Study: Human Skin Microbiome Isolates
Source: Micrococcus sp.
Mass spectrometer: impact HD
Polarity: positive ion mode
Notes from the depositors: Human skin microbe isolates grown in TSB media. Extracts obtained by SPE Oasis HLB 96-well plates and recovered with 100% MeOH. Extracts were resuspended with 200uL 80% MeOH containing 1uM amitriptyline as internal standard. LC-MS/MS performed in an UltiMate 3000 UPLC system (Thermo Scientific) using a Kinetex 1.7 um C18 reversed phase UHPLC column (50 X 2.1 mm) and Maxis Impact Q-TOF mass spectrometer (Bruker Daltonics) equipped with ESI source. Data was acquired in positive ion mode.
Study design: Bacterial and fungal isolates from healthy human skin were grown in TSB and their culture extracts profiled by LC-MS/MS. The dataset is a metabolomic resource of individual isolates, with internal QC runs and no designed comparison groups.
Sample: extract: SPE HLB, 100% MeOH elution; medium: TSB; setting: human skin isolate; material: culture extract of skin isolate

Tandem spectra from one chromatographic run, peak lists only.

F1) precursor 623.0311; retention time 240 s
183.1300 57
211.1274 40
273.1222 72
301.1189 45
393.9639 20
475.9896 19
477.9860 35
540.0040 89
558.0153 30
623.0317 100

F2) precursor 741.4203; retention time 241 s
227.1019 10
255.0993 50
256.1028 8
283.0957 100
284.0991 18
380.1531 97
381.1564 24
465.2450 10
493.2409 26
494.2441 9

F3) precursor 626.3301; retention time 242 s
183.1304 25
211.1272 14
229.1386 7
273.1220 29
301.1187 15
398.1747 7
541.0065 12
622.0276 6
623.0311 100
624.0332 21

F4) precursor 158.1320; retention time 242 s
74.9771 9
83.9835 17
92.9906 25
112.0013 22
115.0289 15
121.0063 13
130.0410 100
132.0556 13
143.0494 21
158.1312 14

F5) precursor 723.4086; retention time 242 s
86.0655 21
120.0550 21
189.0683 70
229.1375 35
255.0991 55
283.0961 100
284.1002 26
380.1541 71
381.1561 21
493.2411 22

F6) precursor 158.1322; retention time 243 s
83.9864 8
91.0229 8
92.9912 25
112.0013 16
115.0274 14
117.0310 17
130.0406 100
132.0562 17
143.0507 18
158.1309 22

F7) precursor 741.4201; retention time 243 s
183.1304 15
211.1277 16
229.1392 23
255.0993 40
263.1266 12
283.0959 95
284.0988 19
380.1536 100
381.1570 25
493.2411 23

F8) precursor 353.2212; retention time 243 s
72.0485 5
140.0107 5
175.0663 7
193.0792 61
194.0817 6
207.0974 5
208.0963 6
335.2085 5
351.2059 32
353.2213 100

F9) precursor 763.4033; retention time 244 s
155.0592 35
183.1297 36
189.0681 71
229.1406 50
244.1154 52
263.1246 42
326.1986 41
360.1835 39
761.3975 100
763.4044 80

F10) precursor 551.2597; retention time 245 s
147.0534 5
185.0513 5
213.0497 7
229.1392 4
244.1146 12
280.1324 100
281.1356 23
308.1284 34
309.1318 8
549.3737 4

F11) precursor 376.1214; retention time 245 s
167.0397 59
185.0519 100
186.0549 16
195.0380 9
199.0695 12
213.0486 36
312.1021 11
330.1141 72
331.1194 14
376.1207 9

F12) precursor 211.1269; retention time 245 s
70.0315 49
86.0656 26
98.0304 51
114.0653 25
138.1039 60
154.0508 63
155.1333 23
183.1307 30
193.0566 15
211.1275 100

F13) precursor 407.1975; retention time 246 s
120.0545 1
202.0281 1
263.0694 1
308.1119 1
350.1248 1
351.1324 14
352.1354 3
405.2171 1
405.2513 1
407.1977 100

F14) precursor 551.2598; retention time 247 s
183.1296 10
211.1282 9
213.0493 8
229.1389 27
244.1142 11
280.1324 100
281.1353 20
308.1288 34
548.3635 9
549.3718 23

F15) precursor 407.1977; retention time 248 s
120.0543 2
171.0413 1
244.0292 1
263.0700 1
350.1262 1
351.1331 17
352.1337 3
405.2175 3
405.2554 2
407.1975 100

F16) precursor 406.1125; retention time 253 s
233.0558 8
334.1246 100
335.1284 29
345.1164 9
360.1047 7
361.1111 15
362.1205 26
363.1237 10
388.1010 11
406.1118 82

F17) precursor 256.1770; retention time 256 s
70.0322 50
79.0216 3
81.0384 17
95.0570 5
116.0439 100
117.0469 4
123.0909 13
130.9776 5
148.9890 3
229.0469 4

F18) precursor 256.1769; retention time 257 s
67.0200 5
70.0322 45
81.0389 30
95.0578 5
110.0436 4
116.0442 100
123.0927 8
130.9763 11
155.0405 5
167.0040 5

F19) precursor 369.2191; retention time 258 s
84.9980 32
133.0769 16
161.0746 31
175.0913 100
176.0959 13
203.0878 17
221.1012 69
222.1036 12
254.1021 15
351.2080 22

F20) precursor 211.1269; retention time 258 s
70.0331 40
98.0313 57
114.0648 52
138.1038 100
154.0510 66
179.0874 59
183.1301 44
193.1030 48
194.1086 48
209.1364 90

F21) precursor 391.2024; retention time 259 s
129.0775 1
161.1087 2
171.0430 5
209.0443 2
239.9985 4
245.0622 1
258.0084 3
373.1752 2
389.2129 61
391.2028 100

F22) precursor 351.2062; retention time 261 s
117.0460 11
120.0569 9
145.0766 61
148.9903 9
184.0600 9
185.1125 11
201.1503 9
255.0977 7
349.1885 23
351.2039 100

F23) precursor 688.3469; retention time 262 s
116.0437 12
183.1301 58
211.1272 61
268.0584 22
326.1975 23
335.1412 100
336.1452 22
363.1371 64
364.1404 18
460.1933 12

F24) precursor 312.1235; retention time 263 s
167.0398 55
168.0427 7
185.0519 100
186.0553 12
195.0372 9
213.0492 27
248.1040 17
266.1158 59
267.1190 8
295.0491 4

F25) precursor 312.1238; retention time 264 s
167.0397 56
168.0423 7
185.0517 100
186.0549 11
195.0370 10
213.0487 34
248.1036 20
266.1155 64
267.1188 10
295.0482 5

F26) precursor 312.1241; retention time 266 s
167.0396 57
168.0412 7
185.0517 100
186.0552 11
195.0374 8
213.0490 29
248.1038 17
266.1152 49
267.1198 8
295.0503 9

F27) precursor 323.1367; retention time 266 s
107.0565 4
130.9786 5
167.0021 3
187.0106 4
205.0208 8
246.9714 3
251.1111 46
252.1157 3
321.1894 3
323.1368 100

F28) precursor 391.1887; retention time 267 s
154.9943 6
211.0620 26
227.0577 8
318.1194 9
335.1237 20
359.1595 34
360.1642 10
374.1838 78
375.1876 21
391.1879 100

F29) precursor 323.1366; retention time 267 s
105.0422 5
110.0411 5
130.9768 12
165.0714 11
187.0100 7
205.0259 5
251.0301 6
251.1104 33
304.1806 10
323.1364 100

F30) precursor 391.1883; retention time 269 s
154.9934 6
211.0614 26
227.0579 8
318.1180 10
335.1228 19
359.1593 41
360.1641 12
374.1837 76
375.1867 23
391.1885 100

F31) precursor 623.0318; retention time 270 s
331.9447 12
393.9637 24
413.9709 15
415.9669 14
455.9829 21
475.9898 22
477.9854 40
540.0040 98
558.0151 32
623.0308 100

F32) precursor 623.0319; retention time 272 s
331.9450 10
393.9641 22
413.9712 13
415.9667 12
455.9832 18
475.9898 20
477.9859 36
540.0039 99
558.0148 30
623.0311 100

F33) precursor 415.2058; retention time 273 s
91.0241 4
107.0578 11
117.0435 2
119.0595 100
120.0628 12
133.0401 3
135.0565 15
136.0585 2

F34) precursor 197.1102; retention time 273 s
70.0320 37
98.0310 52
100.0463 11
121.0021 10
124.0869 42
154.0513 100
155.0540 10
169.1131 36
195.0956 10
197.1105 61

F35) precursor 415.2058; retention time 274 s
91.0244 3
107.0583 9
119.0596 100
120.0627 15
133.0399 3
135.0565 15

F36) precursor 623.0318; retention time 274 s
331.9444 11
393.9641 20
413.9709 13
415.9654 12
455.9835 19
475.9902 17
477.9857 37
540.0044 93
558.0153 29
623.0322 100

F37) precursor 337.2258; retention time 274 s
119.0598 5
130.9752 5
135.0932 4
145.0781 4
148.9866 4
317.1999 4
318.2521 7
335.1729 3
335.2094 100
337.2246 53

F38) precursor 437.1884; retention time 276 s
375.1897 3
397.1739 100
398.1775 23
399.1754 4
415.1847 20
416.1895 5
437.1883 49

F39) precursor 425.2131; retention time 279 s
167.0393 7
185.0519 18
195.0372 4
213.0491 16
214.0524 3
248.1038 10
266.1157 100
267.1192 21
280.1315 10
294.1121 5

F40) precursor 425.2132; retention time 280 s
167.0398 8
185.0520 18
195.0372 5
213.0488 17
214.0518 3
248.1039 10
266.1156 100
267.1187 21
280.1317 12
294.1122 5

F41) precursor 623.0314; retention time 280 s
393.9640 22
413.9712 13
415.9659 12
455.9825 18
475.9900 24
477.9855 36
540.0039 97
541.0088 10
558.0148 30
623.0316 100

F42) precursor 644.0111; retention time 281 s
86.0659 11
120.0537 11
141.0780 8
299.2475 27
333.1917 18
335.2093 100
336.2105 8
369.1837 11
369.2599 8
644.0113 34

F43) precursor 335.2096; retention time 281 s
110.0438 2
117.0453 2
130.9765 2
148.9892 3
167.0095 2
185.0823 2
202.0908 3
229.0598 2
333.1940 13
335.2085 100

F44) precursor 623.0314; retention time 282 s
331.9438 10
393.9635 20
413.9708 13
415.9661 12
455.9830 18
475.9898 19
477.9857 36
540.0038 96
558.0152 30
623.0317 100

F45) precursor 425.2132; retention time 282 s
130.9769 36
148.9892 18
167.0016 13
167.0409 12
185.0515 62
213.0486 40
266.1147 100
267.1187 25
280.1322 89
281.1342 23

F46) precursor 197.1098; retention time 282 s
70.0311 30
77.0066 30
91.0244 38
98.0314 61
105.0058 99
119.0232 50
124.0882 30
154.0512 100
169.1129 24
197.1098 31

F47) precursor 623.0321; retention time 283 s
331.9441 13
393.9638 22
413.9704 16
415.9659 14
455.9829 18
475.9899 21
477.9857 40
540.0038 96
558.0151 34
623.0316 100

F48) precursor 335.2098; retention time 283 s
83.0550 4
130.9761 5
135.0558 5
148.9886 5
237.1350 4
307.0422 4
333.1934 26
335.2089 100

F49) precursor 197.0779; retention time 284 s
70.0320 14
77.0059 26
91.0243 53
98.0319 25
105.0060 100
119.0232 68
124.0865 16
141.1166 10
154.0514 54
169.1135 19

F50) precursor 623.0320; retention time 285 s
331.9454 12
393.9639 21
413.9709 15
415.9653 13
455.9828 20
475.9899 22
477.9859 42
540.0041 100
558.0149 33
623.0316 98

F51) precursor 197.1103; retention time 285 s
70.0323 18
77.0064 17
91.0247 49
98.0314 39
105.0058 100
119.0237 50
124.0858 30
154.0512 50
169.1138 20
197.1101 22

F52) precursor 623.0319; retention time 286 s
331.9450 13
393.9634 21
413.9712 15
415.9670 15
455.9832 20
475.9900 22
477.9857 40
540.0039 97
558.0139 29
623.0321 100

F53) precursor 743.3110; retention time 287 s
281.0883 15
295.1045 12
367.1290 13
381.1469 16
385.1404 16
467.1875 23
471.1817 13
553.2235 13
557.2184 9
743.3118 100

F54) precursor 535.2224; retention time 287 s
405.1554 13
423.1677 13
424.1690 7
443.1746 18
461.1841 100
462.1885 22
463.1872 11
479.1941 23
532.3687 12
533.3747 23

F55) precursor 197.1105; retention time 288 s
70.0331 37
98.0313 60
100.0454 13
105.0071 32
119.0244 19
124.0863 67
141.1152 20
154.0518 100
169.1124 34
197.1102 40

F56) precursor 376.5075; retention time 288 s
255.2181 100
256.2220 16
358.1878 3
374.3191 12

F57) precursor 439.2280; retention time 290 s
167.0399 5
185.0521 19
195.0373 5
212.0640 8
213.0497 18
262.1216 4
280.1321 100
281.1352 23
308.1281 8
437.1887 8

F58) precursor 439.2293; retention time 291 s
150.0904 4
167.0399 7
171.0435 4
185.0518 18
213.0497 18
229.1390 5
280.1323 100
281.1365 17
308.1283 4
437.1903 15

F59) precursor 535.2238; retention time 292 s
280.1319 75
367.1402 13
397.2899 13
405.1581 13
443.1751 38
461.1831 100
462.1903 33
479.1954 39
532.3680 27
533.3784 47

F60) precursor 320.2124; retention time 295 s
84.0496 3
93.0401 3
103.0268 6
107.0234 3
120.0548 100
121.0579 11
131.0261 4
166.0669 11
171.0422 5

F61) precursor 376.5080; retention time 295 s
98.9559 16
130.9780 15
154.9890 27
167.0021 11
223.0312 17
255.2184 100
256.2246 13
343.1656 11
358.1870 24
374.3182 15

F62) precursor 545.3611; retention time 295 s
70.0322 2
120.0555 2
171.0553 2
263.1247 3
269.2361 4
405.1713 2
475.2026 3
503.3118 5
543.3303 12
545.3619 100

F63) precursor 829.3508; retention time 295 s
281.0876 12
341.1711 9
367.1246 8
381.1448 11
467.1869 12
471.1811 10
553.2256 9
557.2173 7
639.2629 7
829.3506 100

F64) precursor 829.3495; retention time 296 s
295.1046 7
367.1304 7
381.1476 8
385.1388 9
467.1867 13
471.1819 8
553.2233 11
557.2175 11
639.2591 8
829.3490 100

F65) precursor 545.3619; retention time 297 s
110.0458 5
129.0782 5
136.0529 4
263.1272 6
419.1725 4
457.1877 6
475.2007 15
503.3148 6
543.3263 28
545.3588 100

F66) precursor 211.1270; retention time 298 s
70.0326 59
86.0662 32
98.0307 100
114.0642 27
138.1042 66
153.0424 14
154.0520 80
183.1301 28
185.0512 22
211.1256 80

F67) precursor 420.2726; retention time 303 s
119.9858 15
120.0538 9
130.9765 31
148.9896 13
179.0171 100
180.0234 10
196.0451 35
299.2451 11
312.2423 26
313.2438 9

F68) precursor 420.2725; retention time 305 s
119.9863 27
121.9996 12
130.9769 59
132.0241 14
148.9897 35
167.0032 15
179.0178 100
180.0215 13
299.2450 14
312.2416 33

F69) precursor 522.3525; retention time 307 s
86.0660 5
104.0787 22
124.9740 8
184.0543 100
185.0569 6
258.0981 4
504.3412 4
519.2934 3
519.3245 4
522.3522 15

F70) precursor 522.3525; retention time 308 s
86.0670 4
104.0797 19
124.9728 9
184.0541 100
185.0570 9
258.1007 3
504.3364 6
519.3254 6
520.3347 5
522.3508 23

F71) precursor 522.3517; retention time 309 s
104.0795 46
176.9750 7
184.0549 100
185.0568 18
194.9834 15
327.2786 11
504.3429 9
519.3020 20
520.3376 12
522.3510 22

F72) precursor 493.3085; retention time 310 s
70.0318 5
129.0791 4
136.0520 5
171.0438 11
229.1419 7
439.1559 10
490.3187 4
491.2315 4
491.3279 9
493.3088 100

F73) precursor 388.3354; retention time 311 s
70.0327 3
88.0453 6
105.0056 3
114.0645 9
132.0772 68
133.0818 6
150.0899 8
283.2511 100
284.2543 22
388.3348 16

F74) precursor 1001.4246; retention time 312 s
344.1491 7
467.1860 5
553.2178 5
639.2585 5
643.2695 4
725.3035 4
729.3010 3
811.3387 3
897.3704 3
1001.4255 100

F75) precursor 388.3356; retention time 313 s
70.0317 3
88.0455 7
114.0645 11
132.0770 88
133.0799 5
150.0896 7
283.2509 100
284.2541 24
388.3358 14

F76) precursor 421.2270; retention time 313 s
112.9645 7
130.9775 32
146.9599 56
148.9891 17
167.0002 9
203.0281 14
221.0383 31
321.1350 74
419.1804 20
421.2273 100

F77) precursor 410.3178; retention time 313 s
84.0479 3
114.0640 3
130.0397 3
130.9773 5
132.0768 68
133.0797 9
154.9894 5
295.2514 4
313.2663 4
410.3174 100

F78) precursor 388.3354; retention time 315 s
70.0328 4
88.0452 5
114.0655 8
132.0777 80
133.0808 7
150.0893 7
283.2510 100
284.2547 21
388.3362 17

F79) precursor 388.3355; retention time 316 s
88.0446 5
114.0654 11
132.0771 66
133.0797 7
150.0901 10
225.0258 5
283.2506 100
284.2558 23
285.2544 3
388.3347 14

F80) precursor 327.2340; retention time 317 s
121.0496 10
181.0484 3
186.0552 2
215.1013 8
269.1507 4
271.1680 31
272.1699 7
297.1853 3
311.2067 3
327.2338 100

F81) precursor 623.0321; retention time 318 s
331.9445 10
393.9636 22
413.9715 12
415.9669 11
455.9829 17
475.9896 19
477.9854 34
540.0040 90
558.0142 29
623.0309 100

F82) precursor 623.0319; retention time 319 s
393.9640 20
413.9707 12
415.9666 14
455.9824 19
475.9897 21
477.9856 37
540.0037 98
541.0062 10
558.0161 29
623.0315 100

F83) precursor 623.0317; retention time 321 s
331.9443 12
393.9636 21
413.9694 13
415.9668 15
455.9820 20
475.9890 23
477.9858 40
540.0036 99
558.0154 31
623.0311 100

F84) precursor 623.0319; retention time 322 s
331.9446 13
393.9643 24
413.9704 15
415.9662 15
455.9832 22
475.9897 26
477.9857 42
540.0046 100
558.0156 34
623.0317 93

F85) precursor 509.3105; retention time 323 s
97.0722 2
171.0414 3
206.0640 4
211.1290 3
234.0576 3
252.0706 4
309.2677 12
506.2939 2
507.3017 15
509.3098 100

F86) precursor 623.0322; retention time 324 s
331.9445 12
393.9640 26
413.9714 17
415.9668 14
455.9837 24
475.9897 22
477.9854 37
540.0049 100
558.0164 35
623.0309 96

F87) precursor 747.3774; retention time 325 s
195.0659 2
211.0634 2
489.2813 3
518.2862 3
534.2783 2
537.3015 3
568.2825 3
691.3165 3
730.3798 3
747.3764 100

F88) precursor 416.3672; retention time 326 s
95.0554 3
97.0729 2
132.0799 3
297.2682 100
298.2721 25
299.2768 3
309.2693 5
416.3691 6

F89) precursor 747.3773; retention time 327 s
195.0675 3
211.0626 2
353.1486 2
518.2772 2
537.3022 4
568.2852 4
691.3157 2
730.3735 3
731.3812 1
747.3763 100

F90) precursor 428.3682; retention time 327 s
97.0717 2
309.2679 100
310.2722 23
311.2758 3
324.3163 3
428.3694 13

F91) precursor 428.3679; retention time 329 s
95.0557 4
97.0728 3
107.0582 2
109.0741 2
309.2676 100
310.2712 27
311.2833 12
324.3142 4
428.3667 9

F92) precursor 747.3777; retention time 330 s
194.9840 15
211.0636 6
263.1260 6
311.2844 31
384.2243 9
510.3397 9
518.2979 8
634.2666 8
745.5109 6
747.3746 100

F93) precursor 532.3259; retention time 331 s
102.0635 11
142.0598 3
229.1405 4
311.2833 100
312.2864 28
313.2899 4
408.3382 5
421.2236 8
529.3506 9
532.3283 20

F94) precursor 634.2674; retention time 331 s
204.0134 15
311.2843 100
312.2870 21
368.3454 17
449.1847 4
467.1986 6
510.2824 32
511.2861 10
512.2834 4
634.2665 26

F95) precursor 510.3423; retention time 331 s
136.0505 4
178.0655 6
206.0642 5
224.0751 6
244.1488 5
252.0716 11
311.2841 100
312.2870 19
341.2965 8
507.3245 5

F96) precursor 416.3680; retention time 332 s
283.2507 94
284.2546 22
297.2678 100
298.2721 23
299.2729 3
416.3679 11

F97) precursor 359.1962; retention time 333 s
133.0761 12
138.9973 66
153.0140 32
161.0742 19
162.0832 31
167.0302 6
193.0497 10
195.0655 100
196.0694 22
343.1629 8

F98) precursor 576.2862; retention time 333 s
132.0775 13
150.0900 24
212.0414 34
213.0444 6
230.0537 100
231.0577 10
292.0040 8
311.2840 13
312.2915 5
496.3267 5

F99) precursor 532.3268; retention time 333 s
102.0621 12
171.0508 4
311.2844 100
312.2907 20
313.2910 5
408.3417 4
421.2194 4
529.3424 14
530.3478 4
532.3237 28

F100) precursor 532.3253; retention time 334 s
102.0643 10
222.0220 2
311.2845 100
312.2859 28
313.2937 4
384.2195 3
408.3366 6
421.2209 3
529.3439 8
532.3268 25
